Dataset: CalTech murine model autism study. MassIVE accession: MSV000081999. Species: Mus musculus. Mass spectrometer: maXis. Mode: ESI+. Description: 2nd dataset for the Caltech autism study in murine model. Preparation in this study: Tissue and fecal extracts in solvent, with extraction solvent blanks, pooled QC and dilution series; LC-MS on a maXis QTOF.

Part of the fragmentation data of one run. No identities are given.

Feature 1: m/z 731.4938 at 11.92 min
- 125.0000 31
- 175.1039 26
- 184.0727 402
- 185.0773 44
- 242.0806 27
- 282.2800 42
- 300.2886 28
- 315.2824 31
- 337.2034 27
- 361.9899 33
- 399.2120 27
- 439.2227 26
- 465.2601 35
- 485.7013 27
- 486.3719 52
- 551.3152 36
- 554.5140 41
- 572.5214 73
- 573.5275 40
- 663.4599 41
- 685.4409 40
- 686.4399 610
- 687.4434 999
- 688.4473 219
- 728.5309 40
- 728.5861 29
- 729.4619 31
- 731.4935 347

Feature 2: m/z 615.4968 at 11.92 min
- 87.0449 110
- 102.0933 99
- 135.1150 189
- 151.0780 96
- 175.1105 217
- 175.1411 107
- 176.0742 132
- 187.0610 93
- 187.0997 121
- 188.0717 135
- 204.0995 129
- 237.1922 96
- 245.2203 104
- 319.2262 93
- 334.1378 140
- 335.2527 165
- 337.2683 258
- 378.2170 123
- 390.2059 129
- 470.9391 126
- 513.3251 93
- 588.4822 115
- 590.4521 159
- 594.4559 104
- 612.4017 414
- 612.5827 123
- 613.3959 178
- 615.4976 999

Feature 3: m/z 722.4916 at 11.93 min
- 184.0721 161
- 251.0451 40
- 327.0792 46
- 328.0811 20
- 363.1626 18
- 383.1404 136
- 384.1442 27
- 439.2034 272
- 440.2048 79
- 495.2658 416
- 496.2730 133
- 551.3281 247
- 552.3333 111
- 553.3348 41
- 578.5297 25
- 583.4734 19
- 607.3900 391
- 608.3947 123
- 609.4043 25
- 663.4547 713
- 664.4578 247
- 665.4631 77
- 685.4359 999
- 686.4392 271
- 687.4346 23
- 719.5665 22
- 720.5547 17
- 720.5979 27

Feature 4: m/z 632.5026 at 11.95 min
- 81.0298 31
- 165.0894 57
- 173.1315 38
- 192.1090 26
- 202.1252 83
- 213.1303 33
- 269.1478 27
- 310.1419 35
- 323.1436 59
- 324.1552 35
- 337.1605 44
- 338.1762 84
- 350.1632 31
- 351.1775 32
- 353.1986 32
- 354.2047 46
- 366.2024 65
- 428.2382 28
- 495.4422 351
- 503.0992 31
- 503.3516 26
- 542.3908 34
- 616.4607 99
- 617.4219 32
- 617.4745 119
- 629.4286 49
- 630.4282 32
- 632.5000 999

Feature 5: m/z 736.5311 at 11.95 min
- 166.1305 56
- 184.0732 682
- 185.0883 64
- 252.8631 54
- 285.2443 56
- 300.2581 52
- 313.2756 77
- 439.2045 63
- 474.3764 70
- 496.2768 52
- 551.3370 96
- 554.5115 66
- 555.5159 80
- 567.3843 47
- 572.5188 73
- 573.5257 96
- 574.5182 46
- 595.4781 130
- 623.4572 46
- 663.4491 52
- 685.4744 46
- 692.4211 47
- 733.4434 47
- 733.5025 106
- 733.5536 83
- 734.4777 84
- 734.5582 228
- 736.5374 999

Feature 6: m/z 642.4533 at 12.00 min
- 202.1253 175
- 216.1401 189
- 217.1432 159
- 335.1526 165
- 347.2582 323
- 348.1572 168
- 349.1628 452
- 350.1699 272
- 351.1836 124
- 364.1833 130
- 366.2039 152
- 376.1894 171
- 377.1968 122
- 390.2049 122
- 404.2228 784
- 405.2234 142
- 406.2392 108
- 418.2351 108
- 472.2848 678
- 473.2835 268
- 609.4104 171
- 622.6132 154
- 624.4393 999
- 625.4460 413
- 626.4305 162
- 640.4152 111
- 640.6149 192
- 642.4543 959

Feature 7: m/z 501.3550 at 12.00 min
- 84.0769 43
- 87.0450 46
- 95.0881 37
- 126.0202 37
- 145.1026 38
- 149.0270 60
- 172.0067 45
- 253.0683 41
- 291.2245 51
- 358.2141 48
- 375.2879 249
- 376.2917 58
- 383.3685 43
- 385.2986 56
- 414.2769 48
- 415.3140 41
- 419.7516 48
- 431.2358 48
- 459.2769 45
- 461.4113 41
- 463.6765 56
- 475.4175 50
- 481.3570 55
- 483.3480 46
- 498.2826 41
- 498.3706 45
- 499.3316 51
- 501.3578 999

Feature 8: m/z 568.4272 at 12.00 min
- 81.0688 160
- 119.0845 144
- 131.0841 97
- 133.1031 169
- 145.1015 144
- 149.1334 99
- 157.0998 117
- 159.1147 216
- 161.1308 88
- 169.1043 105
- 171.1190 175
- 175.1513 90
- 185.1329 109
- 186.1361 80
- 195.1179 148
- 199.1538 107
- 201.1694 80
- 211.1462 117
- 216.1452 127
- 257.1927 84
- 277.2004 84
- 297.2247 92
- 301.1812 86
- 476.3638 428
- 531.4485 105
- 565.5670 101
- 566.5739 90
- 568.4285 999

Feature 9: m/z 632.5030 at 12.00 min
- 123.0440 32
- 151.0737 35
- 184.0665 44
- 202.1217 84
- 207.0305 51
- 211.2099 40
- 245.1330 31
- 306.1559 83
- 307.1302 44
- 319.2083 31
- 321.1384 43
- 322.1364 40
- 337.1677 40
- 338.1747 62
- 350.1729 49
- 354.2003 41
- 355.0730 32
- 355.2623 63
- 366.2040 112
- 375.3277 35
- 495.4440 89
- 564.8160 33
- 604.4757 32
- 616.4662 174
- 617.4755 96
- 630.4043 38
- 630.4544 47
- 632.5046 999

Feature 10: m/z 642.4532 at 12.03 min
- 135.1135 77
- 202.1190 86
- 216.1368 95
- 261.2204 79
- 279.2298 166
- 307.2601 101
- 321.2389 511
- 322.2406 83
- 325.2729 297
- 334.1403 62
- 336.1622 72
- 347.2571 999
- 348.2609 191
- 349.1675 182
- 350.1730 139
- 352.1877 57
- 364.1877 117
- 376.1960 81
- 404.2209 176
- 472.2841 202
- 473.2844 104
- 608.4088 73
- 609.4153 92
- 624.4401 513
- 625.4398 190
- 640.4077 71
- 640.6231 117
- 642.4553 454

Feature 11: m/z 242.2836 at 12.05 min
- 113.1357 54
- 179.1054 112
- 187.1301 123
- 188.1212 72
- 225.1517 90
- 242.2861 999

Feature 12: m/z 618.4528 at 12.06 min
- 121.0999 58
- 135.0816 283
- 149.0944 53
- 151.0751 166
- 174.0915 87
- 175.1164 54
- 176.0720 258
- 177.0896 38
- 177.1252 41
- 188.0719 43
- 261.2168 37
- 279.2301 42
- 307.2599 85
- 325.2726 57
- 561.4262 44
- 565.9014 40
- 575.4348 65
- 576.4348 102
- 590.4625 242
- 591.4628 114
- 604.4567 38
- 605.4647 74
- 614.9225 65
- 615.4293 52
- 615.4775 69
- 615.5165 68
- 616.4841 146
- 618.4534 999

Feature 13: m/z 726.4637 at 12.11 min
- 184.0732 21
- 327.0767 48
- 383.1390 65
- 384.1436 25
- 439.2024 112
- 440.2054 47
- 495.2647 120
- 496.2711 112
- 497.2682 19
- 551.3277 70
- 552.3312 94
- 553.3381 17
- 607.3922 86
- 608.3912 108
- 609.3975 17
- 663.4583 98
- 664.4562 191
- 665.4573 42
- 685.4359 999
- 686.4382 448
- 687.4407 91
- 688.4413 11
- 703.4467 14

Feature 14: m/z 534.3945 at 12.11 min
- 186.0961 30
- 193.0014 35
- 257.1516 27
- 278.1138 75
- 280.0886 30
- 282.2895 44
- 293.1067 35
- 294.1145 119
- 295.1232 86
- 308.1282 180
- 309.1288 82
- 322.1497 32
- 350.1733 43
- 351.1671 28
- 364.1924 56
- 378.2043 49
- 392.2273 51
- 406.2364 35
- 420.2487 30
- 434.2701 71
- 448.2923 48
- 490.3293 35
- 504.3441 41
- 519.3831 36
- 520.3920 42
- 531.3392 28
- 531.4329 29
- 534.3925 999

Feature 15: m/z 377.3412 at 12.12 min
- 85.1005 89
- 111.0428 46
- 114.0662 20
- 120.0861 14
- 123.0817 66
- 126.0624 21
- 127.1151 21
- 145.0952 16
- 165.1291 17
- 177.1644 28
- 179.1433 242
- 193.1601 63
- 193.9989 17
- 201.1591 16
- 209.0803 24
- 218.0431 15
- 255.2138 17
- 257.0820 17
- 264.1686 18
- 264.7228 18
- 270.1179 25
- 279.2245 29
- 293.2166 14
- 322.2490 27
- 331.2623 50
- 356.2183 20
- 375.2162 21
- 377.3435 999

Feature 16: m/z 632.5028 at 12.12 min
- 151.0754 37
- 159.1142 17
- 185.1308 17
- 188.1091 18
- 202.1232 104
- 218.1573 16
- 225.0405 18
- 283.1106 17
- 310.1432 45
- 320.1465 19
- 321.1524 22
- 322.1483 20
- 323.1461 36
- 326.1331 24
- 336.1605 18
- 338.1754 24
- 349.1786 46
- 350.1697 34
- 351.1787 27
- 366.2046 56
- 495.4329 17
- 588.4438 40
- 615.4602 20
- 616.4722 115
- 617.4786 74
- 629.4818 21
- 630.4608 26
- 632.5040 999

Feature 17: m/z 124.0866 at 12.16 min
- 115.9622 48
- 124.0868 999

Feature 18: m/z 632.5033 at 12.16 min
- 93.0517 16
- 109.0901 16
- 151.0754 51
- 186.0917 19
- 202.1227 67
- 203.1148 17
- 205.1242 16
- 295.1669 17
- 305.1372 25
- 306.1454 37
- 321.1503 36
- 321.1851 17
- 322.1416 32
- 323.1493 17
- 324.1569 38
- 334.1514 17
- 338.1785 73
- 349.1784 72
- 350.1755 50
- 351.1479 20
- 351.1839 29
- 366.2087 58
- 407.3437 18
- 588.4485 36
- 601.4658 17
- 616.4738 143
- 617.4780 96
- 632.5021 999

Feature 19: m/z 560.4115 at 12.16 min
- 162.0936 34
- 189.1132 33
- 248.1046 43
- 278.1197 57
- 280.0960 35
- 281.0901 29
- 293.1095 57
- 294.1130 149
- 295.1182 62
- 308.1245 103
- 309.1383 50
- 322.1408 34
- 350.1703 39
- 351.1749 40
- 364.1906 30
- 378.2083 68
- 392.2209 127
- 393.2202 32
- 406.2425 49
- 420.2614 53
- 435.2739 28
- 448.3037 29
- 502.3252 56
- 516.3525 61
- 517.3542 33
- 545.3900 31
- 546.3885 30
- 560.4104 999

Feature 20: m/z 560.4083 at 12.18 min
- 189.1181 41
- 228.9757 37
- 241.1539 43
- 270.1063 32
- 294.1113 209
- 295.1131 58
- 308.1266 233
- 309.1290 119
- 320.1614 31
- 336.1694 52
- 350.1862 38
- 351.1750 36
- 352.2475 41
- 378.2057 74
- 406.2363 46
- 420.2433 33
- 448.2877 65
- 449.2911 40
- 502.3307 105
- 516.3539 54
- 517.3621 65
- 530.3615 47
- 541.4752 41
- 545.3760 69
- 546.3885 65
- 558.4539 33
- 558.5139 45
- 560.4111 999

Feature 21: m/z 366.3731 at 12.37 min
- 81.0718 78
- 83.0858 60
- 87.0467 62
- 99.0426 66
- 100.0744 58
- 109.1003 105
- 111.0807 58
- 123.1167 80
- 125.1002 56
- 139.1440 56
- 149.1333 140
- 159.0733 68
- 163.1572 58
- 177.0952 54
- 183.1862 93
- 187.9491 58
- 205.2058 74
- 226.2187 60
- 257.9849 74
- 261.2635 68
- 282.2812 70
- 296.2991 56
- 305.0887 70
- 322.9125 62
- 324.3162 56
- 349.3202 76
- 349.3495 122
- 366.3697 999

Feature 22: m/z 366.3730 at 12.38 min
- 81.0677 118
- 95.0882 109
- 97.1060 63
- 113.0963 48
- 135.1153 65
- 149.1330 63
- 151.1490 48
- 166.1613 51
- 167.1159 44
- 170.1527 73
- 182.9153 46
- 183.1003 50
- 183.1893 53
- 206.0665 51
- 212.1035 48
- 223.0971 56
- 223.1371 46
- 223.2051 58
- 231.2063 44
- 237.1138 58
- 237.2222 87
- 240.2228 44
- 295.2367 44
- 348.2659 56
- 349.3505 111
- 355.2869 60
- 364.1883 53
- 366.3704 999

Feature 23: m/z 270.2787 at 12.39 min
- 125.0403 68
- 126.0627 62
- 135.1152 82
- 160.1003 32
- 186.1914 91
- 209.2244 88
- 211.0066 65
- 227.2523 80
- 246.9828 97
- 270.2767 999

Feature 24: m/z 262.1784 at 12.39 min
- 121.0632 62
- 123.0442 125
- 155.0996 47
- 157.1138 62
- 206.1179 33
- 220.1779 78
- 221.0154 38
- 243.1428 28
- 245.1538 121
- 246.9000 50
- 262.1799 999

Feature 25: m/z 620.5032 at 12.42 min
- 135.1156 22
- 174.0931 46
- 184.0753 37
- 188.1086 21
- 202.1224 143
- 216.1348 23
- 217.1466 22
- 296.1299 18
- 310.1391 20
- 311.2904 50
- 338.2838 21
- 477.9910 24
- 576.4382 77
- 577.4390 43
- 578.4366 20
- 599.4982 69
- 600.5420 23
- 601.4823 22
- 602.4934 21
- 602.5792 19
- 603.4777 21
- 604.4732 427
- 605.4746 124
- 606.4754 49
- 617.4149 26
- 617.5112 188
- 618.5015 111
- 620.5035 999

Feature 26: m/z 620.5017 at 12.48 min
- 101.0703 40
- 159.1148 26
- 173.0857 20
- 187.1498 22
- 188.1070 56
- 201.1107 28
- 202.1231 140
- 217.1475 55
- 218.1487 43
- 243.0650 23
- 268.9872 19
- 291.9560 22
- 296.1319 18
- 393.9868 17
- 576.4430 36
- 577.4320 30
- 578.4633 19
- 592.4768 19
- 604.4767 423
- 605.4753 262
- 606.4910 55
- 617.4114 25
- 617.4727 42
- 617.5048 64
- 617.5648 19
- 618.4642 47
- 618.5963 20
- 620.5034 999

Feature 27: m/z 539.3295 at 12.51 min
- 119.0838 107
- 123.1195 107
- 213.0161 127
- 217.0394 107
- 249.1236 133
- 253.0411 120
- 256.2720 150
- 269.2597 133
- 281.2940 183
- 282.2750 193
- 283.2814 130
- 299.3007 107
- 309.1093 226
- 310.1089 143
- 311.2983 180
- 365.1708 160
- 388.2054 113
- 421.2241 133
- 441.2162 176
- 476.9889 120
- 477.2961 137
- 497.2752 793
- 498.2832 183
- 520.4688 150
- 524.4789 127
- 537.3367 323
- 537.5615 146
- 539.3283 999

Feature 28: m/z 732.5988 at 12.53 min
- 87.0464 171
- 117.0855 116
- 145.0871 145
- 175.1335 97
- 184.0744 635
- 185.0764 120
- 229.1600 84
- 233.1767 101
- 254.2463 76
- 254.2842 82
- 268.2663 164
- 280.2958 194
- 282.8174 89
- 284.2974 242
- 299.2533 173
- 302.3008 101
- 313.2785 103
- 349.3380 103
- 357.2789 152
- 534.5255 232
- 552.5270 472
- 553.5366 253
- 570.5469 999
- 571.5060 143
- 571.5544 354
- 572.5571 78
- 730.5366 337
- 730.5844 103

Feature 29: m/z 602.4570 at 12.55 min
- 173.0843 69
- 175.1057 43
- 186.0902 57
- 204.1018 143
- 244.1656 41
- 263.1615 72
- 277.2205 40
- 310.1455 43
- 320.1375 40
- 321.1386 74
- 322.1445 55
- 323.1482 171
- 323.2580 48
- 334.1434 49
- 348.1570 191
- 376.1900 42
- 391.2110 48
- 404.2215 62
- 446.2735 58
- 474.3016 63
- 475.3168 49
- 502.3253 45
- 516.3445 88
- 544.3785 65
- 587.4501 61
- 599.4652 58
- 600.4542 107
- 602.4576 999

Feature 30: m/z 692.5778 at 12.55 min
- 87.0435 258
- 131.0979 208
- 135.1200 280
- 145.0817 199
- 175.1547 172
- 184.0788 560
- 191.1451 176
- 215.1729 194
- 221.1507 199
- 262.2008 176
- 263.2372 176
- 263.8120 172
- 356.2720 176
- 357.2792 999
- 358.2831 221
- 384.3143 217
- 439.3168 303
- 548.5472 176
- 550.5207 185
- 552.4204 176
- 561.4851 176
- 673.5664 172
- 675.6100 194
- 677.6017 285
- 689.4647 176
- 689.5047 172
- 690.4481 176
- 692.5676 262

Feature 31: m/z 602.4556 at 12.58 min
- 95.0828 27
- 135.0804 102
- 175.1098 25
- 187.0976 51
- 204.1020 65
- 252.2642 24
- 322.1503 47
- 323.1519 118
- 334.1461 33
- 334.2385 33
- 348.1577 127
- 362.1753 44
- 378.2011 27
- 391.2149 47
- 391.3633 23
- 404.2236 27
- 433.2520 32
- 446.2719 51
- 461.3022 24
- 474.3011 30
- 502.3251 51
- 516.3602 68
- 530.3671 41
- 544.3709 23
- 545.3776 27
- 586.4651 34
- 599.4698 33
- 602.4567 999

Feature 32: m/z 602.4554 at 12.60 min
- 124.0046 25
- 174.0960 33
- 175.1111 33
- 181.1069 21
- 204.1036 65
- 205.1044 28
- 258.1469 22
- 322.1422 56
- 323.1501 103
- 324.1510 31
- 325.2514 20
- 334.1424 33
- 348.1600 67
- 349.1639 39
- 376.1927 24
- 391.2266 58
- 404.2234 58
- 432.2481 27
- 447.2699 20
- 461.2791 23
- 474.2945 43
- 475.3130 35
- 516.3468 68
- 544.3796 22
- 572.4153 33
- 573.4132 29
- 600.4449 27
- 602.4577 999

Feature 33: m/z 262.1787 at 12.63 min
- 124.0884 62
- 133.1018 43
- 189.0870 103
- 202.1200 37
- 206.1153 66
- 262.1786 999

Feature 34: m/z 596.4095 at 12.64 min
- 211.0981 45
- 249.1450 64
- 293.1396 51
- 308.1288 73
- 320.1226 69
- 321.1360 339
- 322.1419 220
- 323.1484 120
- 333.1303 47
- 337.1710 48
- 338.1769 62
- 348.1567 113
- 348.2030 54
- 351.2988 48
- 360.1975 50
- 362.1718 50
- 376.1887 76
- 378.1980 52
- 444.2534 89
- 446.2667 125
- 512.3171 161
- 513.3134 72
- 593.3444 54
- 593.3823 126
- 593.4592 79
- 593.4950 83
- 594.4979 150
- 596.4066 999

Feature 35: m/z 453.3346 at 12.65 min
- 97.0649 111
- 98.9863 60
- 123.0795 45
- 133.0984 47
- 183.0385 55
- 184.0930 45
- 187.0417 100
- 188.0468 53
- 191.1753 45
- 196.0924 49
- 198.1283 55
- 219.0196 56
- 227.0222 41
- 247.1363 70
- 254.1030 41
- 261.0776 40
- 316.1756 102
- 327.3225 49
- 333.3159 45
- 359.9233 49
- 368.9174 41
- 392.0845 62
- 419.2726 56
- 441.2985 68
- 442.2970 43
- 450.2930 62
- 451.3781 60
- 453.3326 999

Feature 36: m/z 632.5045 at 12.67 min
- 147.1234 18
- 188.1102 15
- 202.1216 121
- 203.1234 15
- 205.1259 17
- 305.1500 17
- 306.1487 19
- 310.1470 16
- 320.1593 17
- 321.1632 17
- 336.1532 20
- 338.1769 41
- 339.1713 15
- 349.1800 21
- 350.1812 22
- 351.1766 20
- 353.1965 30
- 354.2021 20
- 355.2653 17
- 366.2049 31
- 588.4430 26
- 589.4395 17
- 603.4664 19
- 616.4721 106
- 617.4826 38
- 618.5103 17
- 629.5255 45
- 632.5025 999

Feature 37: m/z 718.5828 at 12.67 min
- 87.0454 91
- 147.1180 98
- 184.0750 481
- 266.2881 293
- 277.2210 98
- 282.2796 262
- 284.2945 272
- 306.2788 999
- 307.2834 246
- 312.1400 91
- 337.2760 142
- 401.3485 114
- 536.5143 102
- 538.5155 495
- 539.5095 132
- 548.6875 95
- 556.5334 732
- 557.5287 325
- 573.8405 93
- 574.4973 202
- 577.5138 125
- 579.5093 93
- 663.4523 151
- 715.4179 146
- 715.5135 328
- 716.5078 165
- 716.5663 118
- 718.5811 123

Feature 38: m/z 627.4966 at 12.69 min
- 145.0596 606
- 149.1355 144
- 151.0786 174
- 157.1216 144
- 216.1385 128
- 234.1478 138
- 237.2221 688
- 263.2312 167
- 266.2491 187
- 269.1086 147
- 279.0035 131
- 292.2144 141
- 294.2421 498
- 295.2482 193
- 316.2531 131
- 322.1420 131
- 323.1500 206
- 338.1772 242
- 351.1883 249
- 366.1984 177
- 399.2856 256
- 468.5347 157
- 609.4819 282
- 610.4733 134
- 616.4750 291
- 625.3908 426
- 625.4814 904
- 627.4911 999

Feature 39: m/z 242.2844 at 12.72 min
- 97.1021 63
- 186.2262 130
- 202.1071 76
- 228.8919 57
- 242.2811 999

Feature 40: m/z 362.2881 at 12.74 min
- 95.0826 51
- 97.0641 75
- 101.0577 47
- 106.0652 999
- 107.0685 68
- 141.9851 51
- 147.0776 61
- 149.0139 58
- 157.0852 63
- 165.1266 68
- 167.0675 63
- 168.0137 77
- 174.1017 40
- 188.1703 35
- 193.0060 56
- 195.0647 47
- 198.0526 58
- 212.0173 61
- 215.0435 65
- 253.0970 82
- 257.2316 40
- 273.0848 33
- 311.2316 56
- 327.7385 65
- 329.3877 61
- 335.1953 49
- 338.2410 75

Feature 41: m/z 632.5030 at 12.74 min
- 151.0713 24
- 191.1099 31
- 202.1204 54
- 216.1391 61
- 278.1166 30
- 305.1219 27
- 306.1404 35
- 310.1457 52
- 317.0637 21
- 320.1643 22
- 321.1371 24
- 322.1480 48
- 336.1526 26
- 337.1649 26
- 338.1746 86
- 349.1750 23
- 350.1801 34
- 366.2065 95
- 588.4369 33
- 589.4431 36
- 615.4800 36
- 616.4801 141
- 617.4651 39
- 618.4756 32
- 629.5067 29
- 630.4474 21
- 630.4993 59
- 632.5006 999

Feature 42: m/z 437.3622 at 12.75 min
- 79.0550 180
- 83.0880 191
- 85.1025 647
- 99.1175 241
- 113.1297 245
- 151.0768 666
- 165.0919 536
- 173.0960 237
- 177.0904 697
- 178.0921 256
- 179.1056 237
- 181.0823 237
- 187.1482 245
- 201.1266 249
- 205.1158 203
- 209.1210 348
- 219.1379 272
- 229.1576 184
- 251.1639 287
- 279.1912 203
- 293.2063 230
- 305.2236 272
- 307.2330 321
- 321.2408 237
- 335.2716 237
- 373.3075 605
- 391.3159 999
- 437.3682 601

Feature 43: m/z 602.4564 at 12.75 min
- 135.0810 25
- 173.0835 26
- 175.1124 17
- 188.0704 16
- 188.1068 19
- 204.1015 129
- 322.1424 37
- 323.1501 81
- 324.1508 18
- 334.1436 43
- 336.1599 28
- 348.1590 117
- 349.1657 22
- 362.1757 26
- 376.1885 42
- 390.2085 42
- 404.2184 48
- 405.2241 18
- 432.2607 27
- 446.2698 31
- 460.2844 32
- 474.2980 53
- 502.3295 39
- 503.3340 24
- 516.3455 69
- 517.3477 25
- 572.4084 47
- 602.4573 999

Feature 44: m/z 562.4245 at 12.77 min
- 174.0904 23
- 266.1172 25
- 267.1218 26
- 280.0958 23
- 280.1318 27
- 293.1079 25
- 294.1123 149
- 295.1176 84
- 296.1216 34
- 308.1284 261
- 322.1445 50
- 350.1742 50
- 364.1895 61
- 365.1953 28
- 378.2042 53
- 392.2214 66
- 406.2367 68
- 420.2544 47
- 434.2670 33
- 448.2840 56
- 462.2928 26
- 476.3130 28
- 518.3625 35
- 546.3928 41
- 548.4052 37
- 559.3871 39
- 560.3867 24
- 562.4263 999

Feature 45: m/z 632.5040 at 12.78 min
- 151.0737 67
- 163.1141 27
- 175.1254 31
- 177.0910 31
- 202.1256 115
- 217.1201 29
- 217.1466 33
- 305.1418 24
- 310.1442 27
- 311.1106 33
- 320.1678 24
- 324.1628 31
- 349.1773 62
- 350.1726 63
- 354.2052 33
- 360.1750 29
- 366.2054 29
- 415.3565 51
- 588.4423 51
- 611.5107 26
- 616.3954 24
- 616.4715 77
- 617.4634 41
- 629.4017 40
- 629.4824 24
- 629.5542 34
- 630.4626 31
- 632.5019 999

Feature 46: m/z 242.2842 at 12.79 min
- 81.0684 70
- 124.1194 44
- 137.0706 65
- 144.0088 48
- 182.1967 48
- 199.2283 26
- 225.9781 87
- 242.2824 999

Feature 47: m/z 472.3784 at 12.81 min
- 111.1197 77
- 137.0536 55
- 145.0877 80
- 149.0923 55
- 166.0926 65
- 172.0749 71
- 173.0837 205
- 175.1066 57
- 179.0327 55
- 187.1022 55
- 201.1162 641
- 202.1202 105
- 207.1058 92
- 208.1015 61
- 216.1362 999
- 217.1429 78
- 231.1020 57
- 233.0768 50
- 238.1055 52
- 251.0516 57
- 295.0652 50
- 332.7180 52
- 396.8384 71
- 427.3098 54
- 430.3148 52
- 469.3668 297
- 470.3708 224
- 472.3846 119

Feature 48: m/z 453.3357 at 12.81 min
- 97.0275 59
- 127.0154 54
- 155.0125 81
- 168.0561 54
- 183.0430 97
- 187.0363 868
- 190.0851 45
- 200.2006 54
- 205.0472 122
- 210.1049 50
- 211.1464 54
- 249.2668 48
- 259.1489 41
- 270.3081 47
- 284.2855 47
- 307.1252 45
- 311.2057 43
- 342.1324 63
- 360.7048 50
- 371.7978 52
- 407.3469 54
- 435.3045 79
- 450.2703 59
- 450.3912 52
- 451.2088 54
- 451.3133 68
- 451.3684 163
- 453.3325 999

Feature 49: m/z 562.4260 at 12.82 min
- 264.2706 43
- 278.1166 30
- 280.0969 34
- 280.1332 21
- 293.1008 27
- 294.1117 172
- 295.1235 67
- 308.1291 206
- 309.1305 25
- 322.1445 38
- 336.1587 46
- 350.1775 70
- 364.1913 48
- 365.1962 24
- 378.2034 65
- 392.2236 44
- 393.2267 27
- 406.2365 44
- 420.2496 21
- 421.2529 44
- 434.2682 41
- 448.2846 42
- 462.3076 34
- 504.3506 21
- 542.4977 26
- 546.3906 30
- 547.3970 48
- 562.4260 999

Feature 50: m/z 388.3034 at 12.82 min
- 79.0577 92
- 106.0647 999
- 107.0682 136
- 109.1008 40
- 113.0577 52
- 119.0847 24
- 121.0619 54
- 132.1025 56
- 137.0603 140
- 137.1006 30
- 163.0729 40
- 174.9935 66
- 178.9884 30
- 223.0617 50
- 231.1476 52
- 241.0375 42
- 241.0740 54
- 252.9853 44
- 253.9866 64
- 255.1405 52
- 261.1385 54
- 272.1917 44
- 285.1662 60
- 326.3115 34
- 367.2306 64
- 371.2332 84
- 384.8786 34
- 386.1962 62

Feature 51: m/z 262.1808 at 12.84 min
- 118.0696 63
- 129.0188 104
- 131.0555 107
- 149.0594 78
- 161.0939 86
- 165.1172 75
- 219.1684 60
- 223.0221 36
- 227.1420 48
- 253.9168 98
- 262.1783 999
